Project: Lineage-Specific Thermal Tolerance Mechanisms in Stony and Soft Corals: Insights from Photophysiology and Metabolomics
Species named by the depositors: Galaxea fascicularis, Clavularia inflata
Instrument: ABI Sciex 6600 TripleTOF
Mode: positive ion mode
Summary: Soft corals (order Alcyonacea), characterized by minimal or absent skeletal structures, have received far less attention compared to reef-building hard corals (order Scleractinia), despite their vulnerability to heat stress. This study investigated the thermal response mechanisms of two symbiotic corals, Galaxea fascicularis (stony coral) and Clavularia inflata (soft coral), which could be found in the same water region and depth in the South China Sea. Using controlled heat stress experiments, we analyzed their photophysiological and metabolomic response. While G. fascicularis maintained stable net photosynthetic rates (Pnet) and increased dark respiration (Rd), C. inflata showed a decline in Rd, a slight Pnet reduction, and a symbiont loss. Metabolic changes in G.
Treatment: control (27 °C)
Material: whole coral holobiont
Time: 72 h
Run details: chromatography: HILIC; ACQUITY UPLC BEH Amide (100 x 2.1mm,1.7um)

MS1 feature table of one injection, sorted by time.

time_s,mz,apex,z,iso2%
235,297.185,4.3e6,1,-
235,562.374,3.0e6,-,-
235,522.208,2.8e6,-,-
235,295.122,2.5e6,-,-
235,805.332,2.0e6,-,-
235,796.621,2.0e6,-,-
235,633.241,1.9e6,1,-
235,535.204,1.9e6,-,-
235,315.195,1.7e6,-,-
235,651.250,1.6e6,-,-
235,647.256,1.6e6,-,-
235,337.104,1.6e6,-,-
235,562.201,1.5e6,-,-
235,424.171,1.3e6,-,-
235,811.324,1.3e6,-,-
235,299.200,1.2e6,-,-
235,74.097,2.0e6,-,-
235,172.097,1.5e6,-,-
236,226.144,5.2e6,-,-
236,512.335,5.2e6,1,-
236,227.066,1.5e6,-,-
237,162.055,2.4e6,-,-
237,158.118,1.4e7,1,-
237,83.060,7.8e6,1,-
237,126.077,5.8e6,-,-
237,124.087,5.0e6,-,-
238,197.214,1.4e6,-,-
238,444.259,1.2e6,-,-
239,371.196,2.4e6,-,-
239,194.081,1.1e6,-,-
239,236.035,1.5e7,1,8
239,584.195,1.0e7,-,-
239,365.141,9.5e6,-,-
239,387.123,9.3e6,-,-
239,190.051,7.1e6,-,-
239,290.171,5.6e6,-,-
239,206.025,3.2e6,-,-
239,298.080,3.1e6,-,-
239,478.245,2.4e6,-,-
239,242.117,2.2e6,-,-
239,199.078,2.2e6,-,-
239,281.172,2.1e6,-,-
239,630.180,1.8e6,-,-
239,229.129,1.5e6,-,-
239,226.122,1.4e6,-,-
239,254.161,1.2e6,-,-
239,285.101,1.2e6,-,-
239,257.128,1.2e6,-,-
240,256.132,1.1e7,1,-
240,355.153,5.4e6,-,-
240,433.108,4.5e6,-,-
240,321.097,3.2e6,1,-
240,811.278,2.9e6,-,-
240,280.070,2.0e6,-,-
240,298.274,1.9e6,-,-
240,337.074,1.7e6,-,-
240,358.048,1.3e6,-,-
240,574.207,1.1e6,-,-
240,498.342,1.1e6,-,-
241,414.202,8.9e6,-,-
241,180.063,4.1e6,-,-
241,377.135,3.2e6,-,-
241,374.203,2.2e6,-,-
241,296.047,2.1e6,-,-
241,337.201,1.8e6,-,-
241,328.211,1.6e6,-,-
241,216.134,1.2e6,-,-
241,144.066,1.4e7,-,-
241,367.212,1.3e7,1,-
241,351.300,7.1e6,1,-
241,83.060,6.9e6,-,-
241,412.353,5.6e6,1,-
241,176.092,4.9e6,1,-
241,150.077,3.4e6,-,-
241,218.127,1.7e6,-,-
241,196.037,1.1e6,-,-
241,384.395,1.1e6,-,-
242,239.114,2.2e6,-,-
243,325.187,1.3e6,-,-
243,70.065,8.0e6,-,-
243,303.166,1.9e6,-,-
243,71.069,1.1e6,-,-
244,112.087,9.8e6,1,-
244,111.092,6.0e6,-,-
244,100.076,4.8e6,-,-
244,126.103,4.6e6,-,-
244,343.245,4.5e6,-,-
244,144.127,4.4e6,-,-
244,380.363,3.8e6,1,-
244,313.198,3.3e6,-,-
244,130.086,2.2e6,-,-
244,72.081,2.0e6,-,-
244,192.102,1.5e6,-,-
244,324.239,1.4e6,-,-
244,385.180,1.2e6,-,-
244,187.108,1.2e6,-,-
244,153.114,1.2e6,-,-
244,225.120,1.1e6,-,-
245,550.223,1.9e6,-,-
245,674.267,1.5e6,-,-
245,165.113,1.1e6,-,-
246,112.076,1.5e6,-,-
246,237.079,1.1e6,-,-
247,168.124,1.6e6,-,-
248,177.066,3.7e6,-,-
248,216.098,2.1e6,-,-
248,93.037,1.5e7,1,5
248,83.060,7.8e6,-,-
248,181.097,6.5e6,-,-
248,138.066,1.3e6,-,-
248,227.139,1.2e6,-,-
249,214.191,4.2e6,-,-
250,437.323,7.8e6,1,-
250,112.051,1.9e6,-,-
250,166.055,1.9e6,-,-
250,98.097,6.6e6,-,-
250,196.094,2.7e6,-,-
250,225.207,2.6e6,-,-
250,175.110,1.2e6,-,-
251,176.103,5.1e6,-,-
251,433.182,4.0e6,-,-
251,447.197,2.8e6,1,-
251,410.233,1.3e6,-,-
251,572.245,1.1e6,-,-
252,215.103,5.7e6,1,-
252,281.172,1.5e6,-,-
253,98.975,1.2e7,-,-
253,365.125,2.0e6,-,-
253,464.166,1.7e6,1,-
253,259.201,1.3e6,-,-
254,176.128,1.9e6,-,-
254,112.062,2.8e6,-,-
254,226.144,2.2e6,-,-
255,259.129,1.1e7,1,-
255,234.149,9.2e6,1,-
255,284.046,5.8e6,1,32
255,266.036,3.5e6,1,29
255,256.965,2.3e6,-,-
255,284.011,1.5e6,-,-
255,382.999,1.3e6,-,-
256,104.107,1.5e7,1,-
256,98.975,1.3e7,-,-
256,282.014,1.1e7,-,-
256,98.071,6.7e6,-,-
256,126.077,6.6e6,-,-
256,307.062,5.1e6,1,-
256,297.991,4.4e6,1,-
256,323.040,3.1e6,-,-
256,97.991,2.9e6,-,-
256,300.024,2.8e6,1,-
256,258.998,1.6e6,-,-
256,240.987,1.6e6,-,-
256,156.102,1.6e6,-,-
256,440.003,1.5e6,-,-
256,424.025,1.3e6,-,-
256,203.103,1.2e6,-,-
257,161.093,1.9e6,-,-
258,85.029,8.6e6,-,-
258,173.081,5.2e6,-,-
258,167.085,5.0e6,1,-
258,82.065,2.6e6,-,-
258,173.128,1.1e6,-,-
258,98.096,1.4e7,1,-
258,182.079,6.4e6,-,-
258,319.186,6.3e6,-,-
258,114.103,5.2e6,-,-
258,396.358,5.1e6,1,-
258,161.094,3.4e6,-,-
258,198.053,1.7e6,-,-
258,558.229,1.5e6,-,-
258,146.118,1.1e6,-,-
259,155.082,1.4e7,1,-
259,393.297,3.5e6,-,-
259,204.078,2.8e6,-,-
259,209.139,2.3e6,-,-
259,214.144,1.4e6,-,-
259,192.123,1.3e6,-,-
259,83.073,1.2e6,-,-
259,227.150,1.2e6,-,-
260,74.096,8.0e6,-,-
260,73.076,1.8e6,-,-
260,170.129,1.4e6,-,-
261,197.176,1.2e6,-,-
262,168.069,2.8e6,-,-
262,398.374,1.2e6,-,-
263,159.115,6.7e6,-,-
263,240.108,6.6e6,1,13
263,256.086,5.3e6,-,-
263,196.073,4.8e6,1,-
263,337.210,3.5e6,-,-
263,112.112,3.3e6,-,-
263,216.171,1.9e6,-,-
263,140.107,1.9e6,-,-
263,281.134,1.6e6,-,-
263,74.071,1.1e6,-,-
264,287.208,6.0e6,-,-
264,102.055,2.8e6,-,-
264,95.049,1.1e6,-,-
264,120.081,1.4e6,-,-
264,199.039,1.3e6,-,-
